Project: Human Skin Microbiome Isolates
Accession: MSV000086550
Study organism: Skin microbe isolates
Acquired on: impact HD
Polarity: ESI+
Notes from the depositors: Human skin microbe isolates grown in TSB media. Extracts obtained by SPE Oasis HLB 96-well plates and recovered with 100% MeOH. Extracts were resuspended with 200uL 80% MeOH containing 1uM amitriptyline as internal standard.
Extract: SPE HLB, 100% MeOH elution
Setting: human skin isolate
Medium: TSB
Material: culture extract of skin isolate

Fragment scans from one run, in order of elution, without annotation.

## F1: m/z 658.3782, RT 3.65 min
Mass  rel. int.
245.0983  1.00
583.3227  0.39
342.1717  0.22
455.2607  0.21
584.3250  0.15
246.1017  0.13
70.0302  0.10
472.2870  0.09
120.0536  0.09
638.3511  0.08
211.1258  0.08
427.2645  0.08
217.1163  0.07
183.1292  0.07
486.2671  0.07
555.3284  0.07
169.1117  0.06
456.2636  0.06
343.1753  0.05
308.1856  0.05
650.3885  0.05
197.1102  0.05

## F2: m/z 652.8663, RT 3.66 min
Mass  rel. int.
409.2020  1.00
508.2737  0.79
583.3233  0.72
381.2061  0.52
169.1117  0.45
455.2611  0.45
342.1717  0.41
310.1287  0.38
116.0429  0.37
584.3255  0.25
410.2049  0.24
227.0863  0.24
480.2774  0.23
607.3450  0.22
509.2763  0.20
226.1021  0.19
427.2649  0.16
292.1170  0.15
245.1092  0.14
197.1095  0.14
472.2881  0.13
456.2643  0.13

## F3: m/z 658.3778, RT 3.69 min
Mass  rel. int.
245.0982  1.00
583.3232  0.37
342.1722  0.21
455.2615  0.20
70.0301  0.16
584.3251  0.15
246.1014  0.12
427.2650  0.11
120.0540  0.10
472.2859  0.09
183.1290  0.09
169.1119  0.09
211.1264  0.08
217.1156  0.08
555.3277  0.08
456.2634  0.07
229.1376  0.07
195.0933  0.07
486.2693  0.07
197.1096  0.07
358.2018  0.06
638.3478  0.06

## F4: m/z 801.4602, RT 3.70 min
Mass  rel. int.
437.1984  1.00
342.2299  0.73
169.1122  0.72
409.2025  0.62
338.1259  0.51
211.1266  0.36
550.2855  0.32
183.1288  0.32
438.2018  0.24
197.1100  0.16
410.2046  0.15
607.3074  0.15
343.2316  0.15
681.4172  0.14
189.0669  0.12
681.9195  0.11
551.2894  0.11
799.4850  0.10
70.0309  0.10
310.2022  0.09
339.1293  0.09
583.3547  0.08

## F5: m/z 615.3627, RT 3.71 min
Mass  rel. int.
342.1711  1.00
583.3224  0.84
116.0424  0.73
455.2607  0.62
227.0856  0.40
120.0533  0.39
245.1138  0.38
427.2639  0.37
211.1262  0.35
70.0302  0.34
183.1288  0.33
226.1017  0.32
169.1113  0.30
472.2863  0.30
584.3273  0.27
195.0936  0.25
197.1094  0.25
86.0643  0.24
217.1154  0.23
314.1734  0.22
308.1854  0.21
343.1748  0.20

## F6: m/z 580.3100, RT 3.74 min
Mass  rel. int.
169.1116  1.00
86.0642  0.85
231.1540  0.59
70.0303  0.45
118.0585  0.44
424.2078  0.43
500.2820  0.35
338.1254  0.25
213.0694  0.25
167.0596  0.24
197.1088  0.22
195.0586  0.19
409.1989  0.19
183.1295  0.19
241.0667  0.17
229.1394  0.16

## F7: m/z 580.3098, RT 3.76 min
Mass  rel. int.
169.1114  1.00
86.0647  0.65
231.1539  0.54
70.0303  0.52
118.0594  0.35
500.2837  0.33
424.2090  0.30
167.0600  0.26
195.0570  0.26
213.0698  0.26
500.9540  0.25
197.1093  0.23
338.1269  0.19
409.2005  0.18
241.0671  0.18
478.2318  0.17
183.1286  0.16

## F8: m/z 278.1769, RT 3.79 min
Mass  rel. int.
191.0657  1.00
233.1161  0.74
117.0421  0.67
218.0918  0.65
105.0405  0.58
205.0820  0.55
91.0229  0.46
155.0620  0.38
278.1772  0.35
179.0641  0.34
204.0743  0.33
203.0668  0.30
178.0566  0.29
192.0714  0.26
129.0434  0.24
193.0806  0.16
115.0263  0.13
234.1191  0.12
219.0947  0.11
217.0835  0.10
251.0665  0.09
141.0454  0.09

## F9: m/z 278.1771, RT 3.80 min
Mass  rel. int.
191.0658  1.00
233.1159  0.77
218.0915  0.66
117.0422  0.65
205.0823  0.57
105.0405  0.51
91.0229  0.43
155.0621  0.38
278.1770  0.36
179.0642  0.35
204.0744  0.32
178.0566  0.29
203.0668  0.27
192.0717  0.25
129.0435  0.21
251.0667  0.17
193.0808  0.16
234.1193  0.13
115.0264  0.13
219.0950  0.12
217.0840  0.10
141.0450  0.09

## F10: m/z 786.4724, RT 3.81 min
Mass  rel. int.
231.1539  1.00
441.3012  0.64
211.1264  0.56
183.1286  0.46
393.2429  0.44
86.0644  0.42
478.2624  0.41
421.2378  0.31
566.3178  0.31
614.8452  0.27
324.2173  0.26
280.1532  0.25
615.3461  0.20
671.3863  0.19
552.3188  0.19
566.8198  0.19
70.0306  0.17
442.3053  0.16
552.8179  0.16
308.1488  0.14
671.8924  0.13
232.1577  0.13

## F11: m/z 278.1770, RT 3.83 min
Mass  rel. int.
191.0654  1.00
117.0422  0.75
218.0912  0.70
233.1162  0.66
251.0664  0.65
105.0405  0.63
205.0821  0.60
91.0229  0.52
179.0646  0.38
155.0620  0.37
204.0745  0.36
203.0670  0.32
278.1768  0.31
178.0566  0.27
192.0710  0.27
129.0437  0.23
233.0542  0.19
205.0585  0.17
115.0259  0.16
217.0838  0.15
193.0812  0.15
141.0442  0.12

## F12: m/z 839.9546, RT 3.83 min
Mass  rel. int.
508.2734  1.00
409.2021  0.78
583.3233  0.48
607.3447  0.44
489.2345  0.30
381.2056  0.28
509.2762  0.26
480.2776  0.24
227.0862  0.20
584.3258  0.17
410.2047  0.16
608.3475  0.15
169.1118  0.15
310.1287  0.14
809.4229  0.13
263.1281  0.13
455.2609  0.11
340.1778  0.10
490.2376  0.08
342.1723  0.07
382.2088  0.06
296.1853  0.06

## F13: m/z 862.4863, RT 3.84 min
Mass  rel. int.
862.4855  1.00
858.9286  0.55
859.4304  0.42
859.9280  0.19
858.4259  0.12
409.2031  0.12
860.4301  0.10
508.2722  0.10
169.1120  0.09
437.1974  0.08
231.1539  0.06
381.2050  0.05
727.8618  0.05
189.0677  0.05
454.1750  0.05
812.4539  0.04
410.2042  0.04
607.3425  0.04
860.9327  0.04
211.1269  0.04
441.3011  0.04
742.4484  0.04

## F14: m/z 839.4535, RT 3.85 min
Mass  rel. int.
508.2734  1.00
409.2019  0.85
583.3234  0.51
607.3443  0.37
381.2060  0.32
509.2761  0.29
489.2345  0.28
480.2776  0.24
227.0856  0.22
169.1122  0.21
310.1291  0.19
410.2049  0.19
584.3260  0.19
608.3477  0.13
455.2605  0.13
340.1769  0.13
263.1280  0.13
809.4222  0.12
342.1719  0.09
490.2366  0.09
296.1847  0.08
382.2095  0.08

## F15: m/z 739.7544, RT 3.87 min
Mass  rel. int.
583.3229  1.00
227.0860  0.71
189.0665  0.69
263.1273  0.57
584.3240  0.39
86.0641  0.36
150.0342  0.36
455.2608  0.32
489.2337  0.31
342.1714  0.28
229.1391  0.24
340.1766  0.23
199.0883  0.21
719.3755  0.20
211.1241  0.19
120.0538  0.18
70.0309  0.17
523.8146  0.16
472.2879  0.16
718.3629  0.15
245.1145  0.15
644.0125  0.14

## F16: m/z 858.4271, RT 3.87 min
Mass  rel. int.
858.4248  1.00
189.0670  0.62
409.2007  0.55
437.1988  0.51
360.1860  0.45
169.1113  0.38
231.1546  0.31
86.0649  0.30
211.1257  0.29
508.2748  0.26
263.1249  0.24
229.1364  0.22
550.2848  0.21
441.3025  0.20
183.1289  0.19
355.1036  0.18
812.4493  0.18
338.1272  0.17
410.2032  0.17
607.3125  0.16
324.2183  0.15
245.1723  0.15

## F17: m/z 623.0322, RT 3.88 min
Mass  rel. int.
623.0316  1.00
540.0037  0.93
477.9855  0.34
558.0157  0.32
393.9638  0.22
475.9896  0.19
189.0672  0.18
455.9826  0.18
413.9708  0.13
415.9668  0.13
331.9431  0.11
541.0071  0.10
351.9503  0.07
457.9781  0.06
289.9314  0.05
86.0636  0.04
287.9360  0.04
269.9242  0.04
333.9394  0.04
478.9861  0.04

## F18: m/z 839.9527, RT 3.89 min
Mass  rel. int.
508.2741  1.00
409.2025  0.85
607.3429  0.45
583.3218  0.35
189.0674  0.34
169.1109  0.29
263.1260  0.28
381.2064  0.27
227.0856  0.26
509.2758  0.25
584.3151  0.20
489.2342  0.20
480.2764  0.20
310.1278  0.20
360.1858  0.16
410.2060  0.16
86.0631  0.15
608.3424  0.14
296.1854  0.14
231.1547  0.13
229.1355  0.12
211.1260  0.12

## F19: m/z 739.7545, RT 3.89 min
Mass  rel. int.
189.0671  1.00
263.1268  0.57
583.3213  0.54
227.0858  0.42
736.4090  0.39
718.3636  0.38
86.0647  0.32
718.8625  0.32
229.1374  0.30
197.1091  0.26
150.0342  0.25
211.1255  0.24
70.0300  0.24
120.0532  0.23
644.0059  0.22
489.2375  0.20
129.0769  0.20
342.1711  0.20
169.1115  0.20
455.2549  0.18
183.1298  0.17
737.4071  0.16

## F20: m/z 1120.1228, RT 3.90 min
Mass  rel. int.
1120.1185  1.00
489.2337  0.69
751.4334  0.31
211.1254  0.28
340.1780  0.26
1071.5559  0.23
183.1287  0.22
360.1844  0.22
263.1242  0.21
490.2326  0.21
326.2013  0.21
227.0846  0.20
441.3010  0.20
189.0673  0.18
1063.5789  0.17
245.1004  0.16
341.1742  0.16
437.2030  0.14
1116.6149  0.13
231.1533  0.13
583.3231  0.12
1117.5427  0.12

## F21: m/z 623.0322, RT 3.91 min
Mass  rel. int.
623.0316  1.00
540.0035  0.99
477.9852  0.38
558.0146  0.30
393.9635  0.24
475.9895  0.22
455.9823  0.19
415.9665  0.14
413.9708  0.14
331.9440  0.11
541.0067  0.10
189.0672  0.09
351.9521  0.08
289.9307  0.06
457.9796  0.06
291.9275  0.05
290.9155  0.04
269.9221  0.04
287.9350  0.04
353.9460  0.04

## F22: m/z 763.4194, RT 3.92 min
Mass  rel. int.
189.0672  1.00
263.1238  0.11
86.0640  0.10
229.1389  0.10
360.1814  0.09
171.0543  0.09
120.0531  0.09
190.0702  0.09
601.3356  0.07
737.4174  0.06
86.0283  0.05
70.0304  0.05
155.0589  0.05
318.1393  0.05
188.0839  0.05
573.3414  0.04
284.1118  0.04

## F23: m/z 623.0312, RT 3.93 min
Mass  rel. int.
540.0038  1.00
623.0308  1.00
477.9846  0.37
558.0153  0.30
393.9638  0.22
475.9905  0.21
455.9825  0.19
413.9694  0.15
415.9660  0.14
331.9427  0.12
541.0056  0.11
189.0671  0.11
351.9514  0.09
289.9307  0.07
457.9787  0.06
125.9647  0.05
353.9464  0.05
291.9259  0.05
290.9128  0.04

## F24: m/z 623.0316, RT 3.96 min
Mass  rel. int.
623.0320  1.00
540.0037  0.99
477.9846  0.39
558.0150  0.32
189.0670  0.27
393.9640  0.24
475.9901  0.22
455.9837  0.21
413.9709  0.16
415.9670  0.14
331.9441  0.12
351.9513  0.09
541.0084  0.09
289.9310  0.07
125.9646  0.06
457.9795  0.05
171.0555  0.05
478.9872  0.05
395.9587  0.05
373.9555  0.05
291.9279  0.05
86.0283  0.05

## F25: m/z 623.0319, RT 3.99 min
Mass  rel. int.
540.0034  1.00
623.0318  0.96
477.9854  0.36
558.0158  0.29
475.9903  0.22
393.9632  0.20
455.9827  0.20
413.9718  0.14
415.9651  0.13
331.9447  0.12
541.0066  0.09
189.0671  0.09
351.9502  0.09
289.9315  0.08
273.1215  0.05
457.9800  0.05
291.9262  0.05
373.9555  0.04
183.1289  0.04
353.9482  0.04
269.9223  0.04
287.9353  0.04

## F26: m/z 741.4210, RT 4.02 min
Mass  rel. int.
283.0950  1.00
380.1530  0.92
255.0982  0.50
381.1561  0.25
493.2401  0.25
284.0982  0.19
227.1016  0.11
465.2455  0.10
256.1020  0.08
494.2437  0.07
231.1536  0.05

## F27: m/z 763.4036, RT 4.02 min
Mass  rel. int.
763.4035  1.00
463.2849  0.19
664.3333  0.14
745.3903  0.12
646.3225  0.06
665.3352  0.06
746.3948  0.05
464.2856  0.05
189.0671  0.05
364.2135  0.04
618.3246  0.04
283.0959  0.04
647.3210  0.03
380.1537  0.02
551.2429  0.02
70.0303  0.02
666.3386  0.02
533.2376  0.02
255.0978  0.02
717.3984  0.02
229.1370  0.02
120.0535  0.02

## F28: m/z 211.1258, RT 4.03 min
Mass  rel. int.
169.0533  1.00
138.1019  0.80
211.1261  0.77
154.0500  0.61
70.0310  0.57
98.0293  0.56
193.0559  0.51
183.1289  0.27
86.0642  0.24
155.1309  0.23
114.0642  0.23
167.0384  0.23
185.0517  0.14
115.0260  0.10
72.0098  0.10
94.0326  0.09
170.0577  0.09
194.0967  0.08
71.0348  0.08
192.0508  0.08
153.0414  0.07
139.1112  0.06

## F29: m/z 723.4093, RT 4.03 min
Mass  rel. int.
283.0950  1.00
380.1542  0.63
255.0973  0.55
189.0665  0.35
284.0967  0.20
381.1559  0.19
86.0635  0.18
120.0537  0.17
227.0954  0.15
129.0767  0.14
493.2395  0.13
379.1906  0.12
171.0547  0.12
229.1400  0.12
263.1253  0.11
183.1289  0.11
155.0583  0.09
342.1586  0.09
370.1530  0.09
360.1804  0.08
494.2482  0.07
226.1381  0.07

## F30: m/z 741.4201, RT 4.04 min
Mass  rel. int.
283.0945  1.00
380.1525  0.81
255.0983  0.48
381.1562  0.21
284.0981  0.20
493.2412  0.16
227.1006  0.10
256.1028  0.08
494.2440  0.07
465.2465  0.07
183.1284  0.05
86.0644  0.04

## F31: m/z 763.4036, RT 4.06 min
Mass  rel. int.
763.4016  1.00
189.0660  0.49
155.0580  0.39
86.0647  0.36
120.0533  0.31
129.0752  0.26
171.0535  0.25
229.1387  0.22
143.0558  0.21
169.1107  0.21
664.3291  0.19
197.1081  0.19
136.0514  0.19
244.1146  0.19
263.1268  0.18
745.3798  0.17
646.3242  0.16
746.3993  0.15
190.0684  0.15
183.1294  0.15
110.0422  0.15
70.0295  0.14

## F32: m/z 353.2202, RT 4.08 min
Mass  rel. int.
353.2215  1.00
208.0939  0.84
254.1026  0.77
193.0777  0.53
259.1542  0.32
351.2046  0.21
203.0878  0.19
255.1055  0.16
120.0527  0.15
209.0966  0.14
175.0652  0.12
91.0226  0.12
335.2103  0.10
185.1078  0.10
181.0785  0.10
130.9737  0.10
351.1704  0.10
117.0301  0.09
161.0741  0.09
194.0794  0.09
207.0948  0.09
130.0404  0.09

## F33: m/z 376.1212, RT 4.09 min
Mass  rel. int.
185.0505  1.00
330.1130  0.56
167.0377  0.53
213.0496  0.23
199.0670  0.17
331.1143  0.12
186.0513  0.11
312.1042  0.10
130.9743  0.08
195.0359  0.08
148.9882  0.07
168.0408  0.06
223.0578  0.06
224.0625  0.06
214.0489  0.05
181.0548  0.05
318.1118  0.05
376.1189  0.05
313.1031  0.04
292.1301  0.04

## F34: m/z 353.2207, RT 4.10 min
Mass  rel. int.
353.2210  1.00
254.1033  0.45
208.0935  0.44
351.2040  0.27
259.1552  0.13
193.0751  0.11
185.1108  0.11
148.9891  0.10
117.0312  0.09
335.2111  0.08
255.1065  0.08
160.0899  0.07
120.0536  0.07
235.1521  0.07
270.1700  0.05
203.0930  0.05
181.0786  0.05
140.0084  0.05
223.0321  0.05
209.0980  0.04
119.0574  0.04
175.0579  0.04

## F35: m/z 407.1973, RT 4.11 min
Mass  rel. int.
407.1970  1.00
351.1322  0.14
352.1359  0.02
263.0641  0.01
129.0760  0.01
84.0483  0.01
350.1267  0.01
405.2126  0.01
363.2033  0.01
120.0558  0.01
70.0301  0.01
308.1135  0.01
211.1240  0.01
333.1545  0.01

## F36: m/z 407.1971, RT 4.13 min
Mass  rel. int.
407.1969  1.00
351.1320  0.14
352.1359  0.03
120.0536  0.02
263.0692  0.02
405.2498  0.01
308.1079  0.01
335.0457  0.01
211.1255  0.01
350.1233  0.01
70.0300  0.01
171.0381  0.01
226.1400  0.01
115.0588  0.01
170.0354  0.01
202.0265  0.01
86.0662  0.01
353.1346  0.01
405.2174  0.01
84.0483  0.01
320.1528  0.01
244.0252  0.01

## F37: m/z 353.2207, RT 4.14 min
Mass  rel. int.
353.2209  1.00
351.2045  0.24
130.9765  0.22
148.9888  0.14
185.1148  0.11
223.0332  0.11
270.1688  0.10
145.0801  0.08
143.0603  0.08
333.1899  0.08
267.1028  0.07
335.2064  0.07
86.0647  0.07
209.0950  0.06
119.0612  0.06
159.0932  0.06
171.0450  0.06
131.0623  0.06
192.1177  0.05
197.0741  0.05
310.1061  0.05
130.0385  0.05

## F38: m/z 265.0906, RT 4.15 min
Mass  rel. int.
265.0897  1.00
130.9740  0.34
148.9887  0.23
167.0030  0.12
142.9762  0.09
131.0584  0.08
263.0835  0.08
81.0367  0.07
91.0209  0.07
221.0535  0.06

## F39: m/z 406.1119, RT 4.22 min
Mass  rel. int.
334.1237  1.00
406.1116  0.83
335.1267  0.32
362.1192  0.26
361.1118  0.16
345.1161  0.11
233.0536  0.11
363.1193  0.09
205.0566  0.08
388.0986  0.07
310.0885  0.07
360.1053  0.06
358.1100  0.06
167.0500  0.06
336.1306  0.06
333.1132  0.05
332.1076  0.05
206.0671  0.04

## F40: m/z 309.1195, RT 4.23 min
Mass  rel. int.
309.1183  1.00
115.0090  0.21
307.1779  0.18
105.0387  0.08
119.0580  0.07
163.0533  0.07
198.0640  0.06
148.9881  0.06
177.1069  0.06
130.9749  0.05
165.0695  0.05

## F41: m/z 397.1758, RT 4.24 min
Mass  rel. int.
397.1765  1.00
395.2170  0.10
129.0757  0.05
158.0723  0.04
323.1593  0.04
105.0403  0.03
110.0419  0.03
341.2425  0.03
349.1873  0.03
143.0567  0.03
167.0032  0.03
305.1479  0.03
148.9885  0.03

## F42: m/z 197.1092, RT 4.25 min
Mass  rel. int.
154.0511  1.00
169.1116  0.60
98.0298  0.56
197.1088  0.45
124.0855  0.34
70.0305  0.32
72.0454  0.26
153.0415  0.24
141.1147  0.17
155.0543  0.12
130.9750  0.09
100.0453  0.09
101.0498  0.07
126.0504  0.06
167.0345  0.06
150.0891  0.05

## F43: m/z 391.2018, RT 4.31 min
Mass  rel. int.
391.2017  1.00
389.2122  0.24
258.0062  0.03
130.9745  0.03
239.9954  0.02
167.0024  0.02
72.0482  0.02

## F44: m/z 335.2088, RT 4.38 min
Mass  rel. int.
335.2100  1.00
220.1159  0.25
174.1060  0.22
317.2007  0.11
130.9760  0.10
333.1910  0.09
91.0222  0.07
166.0672  0.05
148.9876  0.04
136.9951  0.04

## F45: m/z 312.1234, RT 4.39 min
Mass  rel. int.
185.0507  1.00
167.0385  0.58
266.1147  0.52
213.0484  0.26
248.1025  0.17
295.0490  0.14
186.0532  0.13
168.0406  0.10
267.1179  0.09
195.0360  0.07
214.0538  0.05
181.0527  0.05
140.0247  0.04

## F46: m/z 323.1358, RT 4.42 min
Mass  rel. int.
323.1357  1.00
251.1094  0.36
130.9748  0.15
148.9908  0.10
321.1882  0.08
205.0196  0.07
165.0672  0.07
151.0532  0.06
223.0320  0.06
305.1954  0.06
246.9689  0.05
187.0109  0.05
252.1149  0.05
228.9507  0.05
105.0408  0.04
321.1503  0.04

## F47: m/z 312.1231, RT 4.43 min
Mass  rel. int.
185.0509  1.00
167.0384  0.61
266.1146  0.42
213.0471  0.21
295.0476  0.15
186.0537  0.11
248.1028  0.10
168.0408  0.08
195.0373  0.07
280.0211  0.06
298.0334  0.06
130.9765  0.06
267.1197  0.06
249.1025  0.05
221.0881  0.04
194.0531  0.04

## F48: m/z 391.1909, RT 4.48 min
Mass  rel. int.
391.1928  1.00
374.1839  0.53
359.1591  0.40
211.0603  0.27
375.1870  0.18
389.2157  0.18
335.1193  0.16
360.1613  0.11
227.0566  0.11
318.1172  0.08
154.9928  0.07
376.1774  0.05
165.0658  0.05
148.9893  0.05
129.0735  0.04
195.0654  0.04
152.9771  0.04
223.0327  0.03
336.1381  0.03
167.0007  0.03
133.0757  0.03
84.0475  0.03

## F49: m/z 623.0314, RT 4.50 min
Mass  rel. int.
540.0040  1.00
623.0322  0.90
477.9856  0.40
558.0157  0.33
475.9897  0.24
393.9638  0.24
455.9830  0.23
413.9706  0.17
415.9659  0.14
331.9443  0.13
541.0075  0.10
351.9499  0.09
289.9303  0.08
457.9780  0.07
373.9564  0.05
353.9462  0.05
269.9227  0.05
287.9357  0.05
395.9597  0.04
290.9156  0.04
291.9253  0.04
478.9796  0.04

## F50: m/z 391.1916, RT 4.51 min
Mass  rel. int.
389.2140  1.00
374.1807  0.72
211.0589  0.44
359.1575  0.33
148.9882  0.32
130.9760  0.27
335.1269  0.26
375.1998  0.19
376.1794  0.18
86.0629  0.15
389.2574  0.15
187.0070  0.14
197.1095  0.14
211.1220  0.13

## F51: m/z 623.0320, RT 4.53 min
Mass  rel. int.
540.0034  1.00
623.0317  0.97
477.9853  0.40
558.0154  0.31
393.9633  0.24
475.9902  0.24
455.9823  0.21
413.9703  0.15
415.9666  0.13
331.9435  0.11
541.0046  0.10
351.9519  0.09
457.9784  0.07
289.9305  0.06
269.9241  0.06
333.9395  0.05
287.9368  0.05
353.9462  0.05
395.9599  0.05
290.9157  0.04

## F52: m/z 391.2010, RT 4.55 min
Mass  rel. int.
391.2016  1.00
389.2185  0.10
148.9883  0.07
130.9755  0.06
119.0564  0.04
187.0065  0.03
371.2090  0.03
263.1285  0.03
317.1581  0.03
197.1083  0.03
110.0429  0.03

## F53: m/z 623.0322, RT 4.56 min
Mass  rel. int.
540.0037  1.00
623.0326  0.97
477.9858  0.37
558.0148  0.33
393.9630  0.23
475.9901  0.20
455.9836  0.18
413.9713  0.15
415.9673  0.13
331.9435  0.12
541.0074  0.11
351.9518  0.09
289.9309  0.07
457.9788  0.06
373.9573  0.04
125.9646  0.04
291.9249  0.04

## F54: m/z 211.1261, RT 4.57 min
Mass  rel. int.
211.1250  1.00
154.0503  0.63
98.0289  0.62
138.1033  0.55
114.0626  0.45
70.0308  0.43
183.1293  0.28
86.0652  0.25
155.1317  0.14
153.0422  0.11
72.0105  0.09
148.9864  0.08
110.0322  0.06
166.0983  0.06
140.0203  0.06
151.0942  0.06

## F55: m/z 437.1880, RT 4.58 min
Mass  rel. int.
437.1878  1.00
397.1734  0.18
415.1835  0.04
398.1770  0.04
303.1089  0.02
416.1881  0.01

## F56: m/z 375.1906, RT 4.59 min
Mass  rel. int.
375.1908  1.00
358.1874  0.88
343.1635  0.49
359.1909  0.24
211.0605  0.18
344.1671  0.14
319.1253  0.09
302.1217  0.06
360.1877  0.05
179.0321  0.05
154.9927  0.04

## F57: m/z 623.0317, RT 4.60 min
Mass  rel. int.
623.0310  1.00
540.0037  0.97
477.9845  0.39
558.0144  0.32
393.9632  0.21
475.9897  0.20
455.9822  0.19
413.9709  0.15
415.9666  0.15
331.9427  0.12
541.0054  0.10
351.9502  0.09
289.9303  0.07
457.9757  0.06
291.9259  0.05
290.9154  0.05
269.9222  0.05
353.9479  0.04
333.9392  0.04
395.9588  0.04
373.9567  0.04
287.9348  0.04

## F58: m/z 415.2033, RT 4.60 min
Mass  rel. int.
119.0580  1.00
135.0552  0.15
107.0563  0.11
70.0293  0.10
120.0579  0.08
117.0422  0.06

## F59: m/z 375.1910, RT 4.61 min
Mass  rel. int.
375.1907  1.00
358.1872  0.90
343.1635  0.60
359.1899  0.26
211.0601  0.17
344.1679  0.15
319.1250  0.11
179.0321  0.08
302.1224  0.07
360.1899  0.06
195.0643  0.05
154.9926  0.04

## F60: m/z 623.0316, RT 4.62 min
Mass  rel. int.
623.0316  1.00
540.0037  0.95
477.9849  0.38
558.0149  0.32
393.9644  0.22
475.9898  0.20
455.9831  0.17
413.9697  0.12
331.9426  0.12
415.9662  0.12
541.0045  0.09
351.9510  0.08
457.9768  0.07
289.9307  0.06
329.9487  0.04
353.9476  0.04

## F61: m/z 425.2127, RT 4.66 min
Mass  rel. int.
266.1151  1.00
267.1176  0.22
185.0509  0.19
213.0481  0.16
248.1028  0.11
167.0379  0.08
280.1305  0.07
130.9760  0.05
294.1116  0.04

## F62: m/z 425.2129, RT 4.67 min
Mass  rel. int.
266.1147  1.00
267.1176  0.23
185.0508  0.21
213.0483  0.16
248.1027  0.11
167.0391  0.07
280.1320  0.07
130.9761  0.05

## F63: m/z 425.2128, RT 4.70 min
Mass  rel. int.
266.1150  1.00
130.9758  0.68
148.9890  0.43
185.0510  0.36
280.1303  0.35
167.0008  0.25
213.0478  0.19
267.1202  0.14
281.1320  0.11
112.9625  0.10
248.1039  0.08
167.0354  0.08
294.1094  0.08
413.9731  0.08
331.9414  0.07
186.0527  0.07
70.0301  0.06
195.0396  0.06
116.9562  0.06
100.9603  0.05
118.9735  0.05
223.0302  0.05
